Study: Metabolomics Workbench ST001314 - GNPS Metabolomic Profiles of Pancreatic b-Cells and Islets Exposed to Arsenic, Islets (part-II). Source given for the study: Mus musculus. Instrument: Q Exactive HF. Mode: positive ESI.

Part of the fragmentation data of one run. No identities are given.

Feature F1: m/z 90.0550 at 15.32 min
72.081, Intensität 1.000
90.055, Intensität 0.362

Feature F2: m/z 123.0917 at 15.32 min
123.093, Intensität 1.000
106.943, Intensität 0.436
108.959, Intensität 0.212
93.935, Intensität 0.075
60.938, Intensität 0.064
59.930, Intensität 0.049
94.944, Intensität 0.048
120.959, Intensität 0.043
77.941, Intensität 0.042
109.966, Intensität 0.034

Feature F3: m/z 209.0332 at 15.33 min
84.960, Intensität 1.000
162.994, Intensität 0.233
102.970, Intensität 0.144
144.983, Intensität 0.072
177.010, Intensität 0.059
100.958, Intensität 0.055
162.959, Intensität 0.048
120.981, Intensität 0.035
116.984, Intensität 0.030
181.002, Intensität 0.029

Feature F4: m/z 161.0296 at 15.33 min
115.014, Intensität 1.000
129.030, Intensität 0.952
127.034, Intensität 0.404
113.019, Intensität 0.124
133.025, Intensität 0.106
96.938, Intensität 0.095
147.041, Intensität 0.082
147.015, Intensität 0.061
146.974, Intensität 0.059
97.004, Intensität 0.055

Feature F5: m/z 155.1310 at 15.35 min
113.019, Intensität 1.000
60.081, Intensität 0.587
141.013, Intensität 0.549
108.959, Intensität 0.543
106.943, Intensität 0.532
122.975, Intensität 0.149
127.034, Intensität 0.138
99.003, Intensität 0.098
123.004, Intensität 0.087
124.954, Intensität 0.082

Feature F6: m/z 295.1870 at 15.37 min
60.081, Intensität 1.000
248.900, Intensität 0.139
266.913, Intensität 0.098
84.960, Intensität 0.088
236.877, Intensität 0.083
268.905, Intensität 0.070
174.899, Intensität 0.068
254.886, Intensität 0.067
192.911, Intensität 0.062
208.883, Intensität 0.062

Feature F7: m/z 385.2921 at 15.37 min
385.292, Intensität 1.000
339.223, Intensität 0.145
336.185, Intensität 0.127
321.210, Intensität 0.090
357.234, Intensität 0.075
354.191, Intensität 0.024
353.179, Intensität 0.018
340.229, Intensität 0.017
371.176, Intensität 0.016
353.249, Intensität 0.012

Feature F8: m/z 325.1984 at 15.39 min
153.052, Intensität 1.000
96.990, Intensität 0.363
308.295, Intensität 0.223
139.036, Intensität 0.216
169.047, Intensität 0.200
95.010, Intensität 0.189
307.176, Intensität 0.146
109.026, Intensität 0.142
124.050, Intensität 0.130
181.084, Intensität 0.097

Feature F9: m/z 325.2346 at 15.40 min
153.052, Intensität 1.000
96.990, Intensität 0.313
139.037, Intensität 0.228
308.296, Intensität 0.164
169.048, Intensität 0.159
95.010, Intensität 0.150
109.027, Intensität 0.144
307.174, Intensität 0.136
124.049, Intensität 0.108
181.083, Intensität 0.089

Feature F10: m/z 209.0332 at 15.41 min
84.960, Intensität 1.000
162.994, Intensität 0.234
102.970, Intensität 0.137
144.983, Intensität 0.071
177.006, Intensität 0.065
100.958, Intensität 0.050
162.959, Intensität 0.048
120.980, Intensität 0.036
181.003, Intensität 0.031
116.984, Intensität 0.029

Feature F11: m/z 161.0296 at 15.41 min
115.014, Intensität 1.000
129.030, Intensität 0.973
127.034, Intensität 0.396
113.019, Intensität 0.120
133.025, Intensität 0.110
96.937, Intensität 0.083
147.040, Intensität 0.083
97.004, Intensität 0.063
146.974, Intensität 0.060
147.014, Intensität 0.060

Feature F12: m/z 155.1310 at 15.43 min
113.019, Intensität 1.000
60.081, Intensität 0.578
108.959, Intensität 0.572
106.943, Intensität 0.547
141.014, Intensität 0.539
122.975, Intensität 0.154
127.034, Intensität 0.153
99.003, Intensität 0.106
124.954, Intensität 0.092
123.004, Intensität 0.085

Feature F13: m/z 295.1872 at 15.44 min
60.081, Intensität 1.000
248.899, Intensität 0.124
266.913, Intensität 0.103
84.960, Intensität 0.103
174.900, Intensität 0.093
208.881, Intensität 0.083
236.877, Intensität 0.067
192.912, Intensität 0.063
250.894, Intensität 0.062
268.902, Intensität 0.058

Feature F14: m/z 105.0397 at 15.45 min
88.076, Intensität 1.000
70.065, Intensität 0.618
60.045, Intensität 0.111
103.054, Intensität 0.052

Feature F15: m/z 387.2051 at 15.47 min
285.173, Intensität 1.000
303.184, Intensität 0.470
387.203, Intensität 0.248
267.163, Intensität 0.217
341.187, Intensität 0.175
299.188, Intensität 0.115
317.200, Intensität 0.066
323.243, Intensität 0.054
131.002, Intensität 0.048
337.183, Intensität 0.048

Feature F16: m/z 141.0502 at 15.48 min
127.034, Intensität 1.000
113.019, Intensität 0.674
95.009, Intensität 0.069
96.963, Intensität 0.067
99.003, Intensität 0.050
82.947, Intensität 0.046
125.039, Intensität 0.028
98.943, Intensität 0.025

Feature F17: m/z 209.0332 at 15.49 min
84.960, Intensität 1.000
162.994, Intensität 0.219
102.970, Intensität 0.157
144.982, Intensität 0.079
177.006, Intensität 0.064
100.958, Intensität 0.049
162.959, Intensität 0.049
120.981, Intensität 0.038
181.003, Intensität 0.031
116.986, Intensität 0.028

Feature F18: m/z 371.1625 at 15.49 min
371.160, Intensität 1.000
339.221, Intensität 0.323
357.231, Intensität 0.203
321.209, Intensität 0.170
161.029, Intensität 0.104
285.011, Intensität 0.055
91.057, Intensität 0.055
355.070, Intensität 0.047
73.047, Intensität 0.036
335.296, Intensität 0.035

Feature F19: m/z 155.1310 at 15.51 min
113.019, Intensität 1.000
108.959, Intensität 0.628
60.081, Intensität 0.588
106.943, Intensität 0.572
141.014, Intensität 0.552
122.975, Intensität 0.184
127.034, Intensität 0.164
124.954, Intensität 0.114
99.003, Intensität 0.112
120.959, Intensität 0.098

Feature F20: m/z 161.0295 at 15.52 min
115.015, Intensität 1.000
129.030, Intensität 0.941
127.035, Intensität 0.398
113.019, Intensität 0.133
133.025, Intensität 0.105
96.938, Intensität 0.087
147.041, Intensität 0.083
147.015, Intensität 0.063
146.974, Intensität 0.057
97.004, Intensität 0.056

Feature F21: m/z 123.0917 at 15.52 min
123.093, Intensität 1.000
106.943, Intensität 0.443
108.959, Intensität 0.238
93.936, Intensität 0.087
60.938, Intensität 0.065
94.944, Intensität 0.061
59.930, Intensität 0.053
109.967, Intensität 0.044
120.959, Intensität 0.043
77.941, Intensität 0.040

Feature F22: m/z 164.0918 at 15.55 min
119.019, Intensität 1.000
99.935, Intensität 0.790
117.946, Intensität 0.533
101.008, Intensität 0.489
104.963, Intensität 0.359
131.961, Intensität 0.253
88.968, Intensität 0.222
68.982, Intensität 0.201
87.971, Intensität 0.154
132.958, Intensität 0.133

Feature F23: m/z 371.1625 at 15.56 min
371.161, Intensität 1.000
339.222, Intensität 0.148
357.231, Intensität 0.112
321.210, Intensität 0.083
285.009, Intensität 0.047
91.057, Intensität 0.040
315.159, Intensität 0.034
355.071, Intensität 0.032
73.047, Intensität 0.026
268.265, Intensität 0.020

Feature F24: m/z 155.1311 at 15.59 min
113.019, Intensität 1.000
108.959, Intensität 0.625
106.943, Intensität 0.620
60.081, Intensität 0.614
141.014, Intensität 0.550
122.975, Intensität 0.163
127.034, Intensität 0.140
99.003, Intensität 0.108
123.004, Intensität 0.097
124.954, Intensität 0.095

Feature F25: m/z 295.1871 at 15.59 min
60.081, Intensität 1.000
248.899, Intensität 0.179
84.960, Intensität 0.110
266.913, Intensität 0.106
236.876, Intensität 0.101
174.899, Intensität 0.095
90.977, Intensität 0.089
208.881, Intensität 0.080
268.904, Intensität 0.078
250.896, Intensität 0.077

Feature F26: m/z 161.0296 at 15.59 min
115.014, Intensität 1.000
129.030, Intensität 0.966
127.035, Intensität 0.417
113.019, Intensität 0.128
133.025, Intensität 0.107
147.041, Intensität 0.087
96.938, Intensität 0.081
147.014, Intensität 0.067
146.974, Intensität 0.056
97.004, Intensität 0.055

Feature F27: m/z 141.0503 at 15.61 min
127.034, Intensität 1.000
113.019, Intensität 0.754
95.008, Intensität 0.068
96.962, Intensität 0.063
128.037, Intensität 0.028
98.941, Intensität 0.028
99.003, Intensität 0.027
82.946, Intensität 0.025

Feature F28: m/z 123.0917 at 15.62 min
123.093, Intensität 1.000
106.943, Intensität 0.440
108.959, Intensität 0.221
93.936, Intensität 0.082
60.938, Intensität 0.065
94.944, Intensität 0.053
120.959, Intensität 0.047
77.941, Intensität 0.046
59.930, Intensität 0.045
109.967, Intensität 0.035

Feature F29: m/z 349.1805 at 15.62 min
349.184, Intensität 1.000
272.980, Intensität 0.052
335.155, Intensität 0.051
322.683, Intensität 0.020
172.215, Intensität 0.017

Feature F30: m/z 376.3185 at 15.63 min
376.320, Intensität 1.000
207.986, Intensität 0.907
208.988, Intensität 0.051

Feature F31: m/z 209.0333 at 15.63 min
84.960, Intensität 1.000
162.994, Intensität 0.224
102.970, Intensität 0.148
144.983, Intensität 0.072
177.010, Intensität 0.061
100.958, Intensität 0.053
162.959, Intensität 0.047
120.981, Intensität 0.035
181.002, Intensität 0.027
134.998, Intensität 0.027

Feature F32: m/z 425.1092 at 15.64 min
425.109, Intensität 1.000
393.262, Intensität 0.417
357.147, Intensität 0.409
322.310, Intensität 0.102
220.935, Intensität 0.029
90.977, Intensität 0.029
358.151, Intensität 0.026
288.921, Intensität 0.025
415.410, Intensität 0.016
343.041, Intensität 0.012

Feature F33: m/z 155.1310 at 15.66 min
113.019, Intensität 1.000
108.959, Intensität 0.646
106.943, Intensität 0.635
60.081, Intensität 0.605
141.014, Intensität 0.527
122.975, Intensität 0.160
127.034, Intensität 0.151
124.954, Intensität 0.108
99.003, Intensität 0.103
123.004, Intensität 0.100

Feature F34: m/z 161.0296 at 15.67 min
115.015, Intensität 1.000
129.030, Intensität 0.975
127.035, Intensität 0.418
113.019, Intensität 0.134
133.025, Intensität 0.094
147.041, Intensität 0.077
96.938, Intensität 0.077
97.004, Intensität 0.057
146.974, Intensität 0.056
147.015, Intensität 0.056

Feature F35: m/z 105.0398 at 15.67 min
88.076, Intensität 1.000
70.065, Intensität 0.749
60.044, Intensität 0.128
79.055, Intensität 0.050

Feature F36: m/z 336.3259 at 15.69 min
319.299, Intensität 1.000
336.328, Intensität 0.774
95.086, Intensität 0.652
81.070, Intensität 0.563
83.085, Intensität 0.472
301.288, Intensität 0.438
109.101, Intensität 0.436
97.101, Intensität 0.434
69.070, Intensität 0.422
121.101, Intensität 0.254

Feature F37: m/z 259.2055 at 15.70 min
175.112, Intensität 1.000
230.957, Intensität 0.922
212.946, Intensität 0.905
259.208, Intensität 0.661
84.960, Intensität 0.640
203.939, Intensität 0.214
245.049, Intensität 0.203
215.040, Intensität 0.200
213.958, Intensität 0.183
226.961, Intensität 0.151

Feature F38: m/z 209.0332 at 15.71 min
84.960, Intensität 1.000
162.994, Intensität 0.210
102.970, Intensität 0.140
144.983, Intensität 0.080
177.010, Intensität 0.063
100.958, Intensität 0.052
162.959, Intensität 0.037
120.981, Intensität 0.035
116.984, Intensität 0.031
181.002, Intensität 0.030

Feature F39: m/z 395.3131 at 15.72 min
395.316, Intensität 1.000
367.182, Intensität 0.123
56.965, Intensität 0.057
385.191, Intensität 0.052
337.177, Intensität 0.035
349.172, Intensität 0.024
381.202, Intensität 0.019
301.209, Intensität 0.011
368.189, Intensität 0.010
331.163, Intensität 0.009

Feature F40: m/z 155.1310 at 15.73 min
113.019, Intensität 1.000
108.959, Intensität 0.712
106.943, Intensität 0.642
60.081, Intensität 0.608
141.014, Intensität 0.562
122.975, Intensität 0.183
127.034, Intensität 0.146
124.954, Intensität 0.110
123.004, Intensität 0.104
120.959, Intensität 0.102

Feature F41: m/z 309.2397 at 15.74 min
263.877, Intensität 1.000
207.887, Intensität 0.876
277.214, Intensität 0.869
90.977, Intensität 0.813
206.889, Intensität 0.754
262.877, Intensität 0.702
84.959, Intensität 0.664
95.085, Intensität 0.647
60.081, Intensität 0.609
221.115, Intensität 0.596

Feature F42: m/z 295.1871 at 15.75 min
60.081, Intensität 1.000
248.901, Intensität 0.181
236.878, Intensität 0.125
84.960, Intensität 0.120
208.881, Intensität 0.113
250.893, Intensität 0.110
266.914, Intensität 0.103
254.887, Intensität 0.090
192.910, Intensität 0.085
174.901, Intensität 0.083

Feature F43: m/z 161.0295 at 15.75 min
115.015, Intensität 1.000
129.030, Intensität 0.970
127.035, Intensität 0.389
113.019, Intensität 0.126
133.025, Intensität 0.090
96.938, Intensität 0.086
147.041, Intensität 0.075
97.004, Intensität 0.062
146.974, Intensität 0.055
147.014, Intensität 0.049

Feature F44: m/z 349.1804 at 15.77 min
349.184, Intensität 1.000
272.982, Intensität 0.049
335.151, Intensität 0.025
95.087, Intensität 0.018

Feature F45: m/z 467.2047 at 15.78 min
355.079, Intensität 1.000
198.964, Intensität 0.859
311.090, Intensität 0.561
242.954, Intensität 0.409
453.173, Intensität 0.214
62.982, Intensität 0.158
337.179, Intensität 0.152
52.030, Intensität 0.124
410.244, Intensität 0.114
51.909, Intensität 0.111

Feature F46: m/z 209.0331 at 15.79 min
84.960, Intensität 1.000
162.994, Intensität 0.238
102.970, Intensität 0.133
144.983, Intensität 0.079
177.009, Intensität 0.062
100.958, Intensität 0.051
162.959, Intensität 0.051
181.002, Intensität 0.034
116.983, Intensität 0.032
120.981, Intensität 0.031

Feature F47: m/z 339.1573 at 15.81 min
339.160, Intensität 1.000
142.938, Intensität 0.530
142.964, Intensität 0.018
153.053, Intensität 0.016
60.081, Intensität 0.015
142.912, Intensität 0.013
221.106, Intensität 0.011

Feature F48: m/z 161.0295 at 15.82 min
115.014, Intensität 1.000
129.030, Intensität 0.918
127.034, Intensität 0.392
113.019, Intensität 0.114
133.025, Intensität 0.107
96.938, Intensität 0.082
147.041, Intensität 0.071
147.014, Intensität 0.061
97.004, Intensität 0.060
146.974, Intensität 0.044

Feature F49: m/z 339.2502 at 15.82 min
339.252, Intensität 1.000
142.938, Intensität 0.285
142.964, Intensität 0.011
60.081, Intensität 0.010
311.187, Intensität 0.009
153.053, Intensität 0.008
95.085, Intensität 0.007
84.959, Intensität 0.006

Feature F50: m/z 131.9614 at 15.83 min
119.019, Intensität 1.000
105.003, Intensität 0.887
117.946, Intensität 0.720
86.993, Intensität 0.533
68.982, Intensität 0.348
99.935, Intensität 0.312
101.008, Intensität 0.188
123.014, Intensität 0.169
55.946, Intensität 0.164
104.964, Intensität 0.141

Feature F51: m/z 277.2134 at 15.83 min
277.213, Intensität 1.000
249.938, Intensität 0.127
231.929, Intensität 0.105
248.928, Intensität 0.078
84.960, Intensität 0.073
263.948, Intensität 0.055
221.117, Intensität 0.040
231.053, Intensität 0.039
230.923, Intensität 0.035
165.054, Intensität 0.035

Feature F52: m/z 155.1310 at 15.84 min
113.019, Intensität 1.000
108.959, Intensität 0.728
106.943, Intensität 0.658
60.081, Intensität 0.583
141.014, Intensität 0.540
122.975, Intensität 0.205
127.034, Intensität 0.147
124.954, Intensität 0.118
120.959, Intensität 0.104
123.004, Intensität 0.098

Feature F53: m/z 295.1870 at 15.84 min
60.081, Intensität 1.000
248.900, Intensität 0.191
84.960, Intensität 0.137
266.910, Intensität 0.126
236.877, Intensität 0.118
250.897, Intensität 0.099
268.906, Intensität 0.099
208.881, Intensität 0.095
254.886, Intensität 0.093
90.976, Intensität 0.092

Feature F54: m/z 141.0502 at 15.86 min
127.034, Intensität 1.000
113.019, Intensität 0.765
95.008, Intensität 0.079
96.963, Intensität 0.066
99.003, Intensität 0.039
82.947, Intensität 0.024
97.025, Intensität 0.023
123.056, Intensität 0.020

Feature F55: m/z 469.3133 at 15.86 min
469.312, Intensität 1.000
52.143, Intensität 0.035
117.318, Intensität 0.011

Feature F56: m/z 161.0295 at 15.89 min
115.014, Intensität 1.000
129.030, Intensität 0.935
127.034, Intensität 0.377
113.019, Intensität 0.117
133.025, Intensität 0.078
96.938, Intensität 0.076
147.041, Intensität 0.070
97.004, Intensität 0.068
147.014, Intensität 0.047
146.974, Intensität 0.043

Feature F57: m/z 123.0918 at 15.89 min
123.093, Intensität 1.000
106.943, Intensität 0.379
108.959, Intensität 0.183
93.936, Intensität 0.069
60.938, Intensität 0.059
94.944, Intensität 0.043
120.959, Intensität 0.043
77.941, Intensität 0.041
59.931, Intensität 0.040
109.967, Intensität 0.031

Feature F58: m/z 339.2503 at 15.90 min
339.253, Intensität 1.000
142.938, Intensität 0.147
153.053, Intensität 0.087
60.081, Intensität 0.062
293.162, Intensität 0.038
293.029, Intensität 0.034
84.959, Intensität 0.020

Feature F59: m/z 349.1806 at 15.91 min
307.217, Intensität 1.000
349.182, Intensität 0.982
289.207, Intensität 0.640
321.156, Intensität 0.379
303.146, Intensität 0.303
174.990, Intensität 0.243
189.004, Intensität 0.209
173.011, Intensität 0.189
321.233, Intensität 0.140
271.193, Intensität 0.117

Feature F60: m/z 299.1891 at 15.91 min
285.173, Intensität 1.000
267.163, Intensität 0.184
299.190, Intensität 0.128
56.965, Intensität 0.046
286.178, Intensität 0.042

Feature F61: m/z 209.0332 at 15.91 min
84.960, Intensität 1.000
162.994, Intensität 0.219
102.970, Intensität 0.144
144.983, Intensität 0.081
177.009, Intensität 0.059
100.958, Intensität 0.052
162.959, Intensität 0.047
120.980, Intensität 0.034
181.003, Intensität 0.033
116.983, Intensität 0.032

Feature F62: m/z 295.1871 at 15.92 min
60.081, Intensität 1.000
248.902, Intensität 0.113
236.878, Intensität 0.094
250.895, Intensität 0.092
84.959, Intensität 0.082
266.913, Intensität 0.081
208.883, Intensität 0.081
254.888, Intensität 0.070
268.906, Intensität 0.067
174.900, Intensität 0.057

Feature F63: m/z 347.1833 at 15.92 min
307.217, Intensität 1.000
289.208, Intensität 0.560
321.157, Intensität 0.332
303.149, Intensität 0.258
174.990, Intensität 0.256
189.005, Intensität 0.248
173.011, Intensität 0.233
321.233, Intensität 0.181
177.007, Intensität 0.155
158.995, Intensität 0.107

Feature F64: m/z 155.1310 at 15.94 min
113.019, Intensität 1.000
108.959, Intensität 0.802
106.943, Intensität 0.752
60.081, Intensität 0.735
141.014, Intensität 0.593
122.975, Intensität 0.235
127.034, Intensität 0.164
124.954, Intensität 0.116
120.959, Intensität 0.111
99.003, Intensität 0.107

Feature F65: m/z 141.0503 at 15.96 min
127.034, Intensität 1.000
113.019, Intensität 0.657
95.009, Intensität 0.067
96.963, Intensität 0.050
127.013, Intensität 0.044
99.003, Intensität 0.037
125.038, Intensität 0.027
82.946, Intensität 0.023

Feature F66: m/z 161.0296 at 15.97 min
115.014, Intensität 1.000
129.030, Intensität 0.957
127.034, Intensität 0.389
113.019, Intensität 0.116
133.025, Intensität 0.091
96.938, Intensität 0.078
97.004, Intensität 0.069
147.041, Intensität 0.067
147.014, Intensität 0.051
146.974, Intensität 0.046
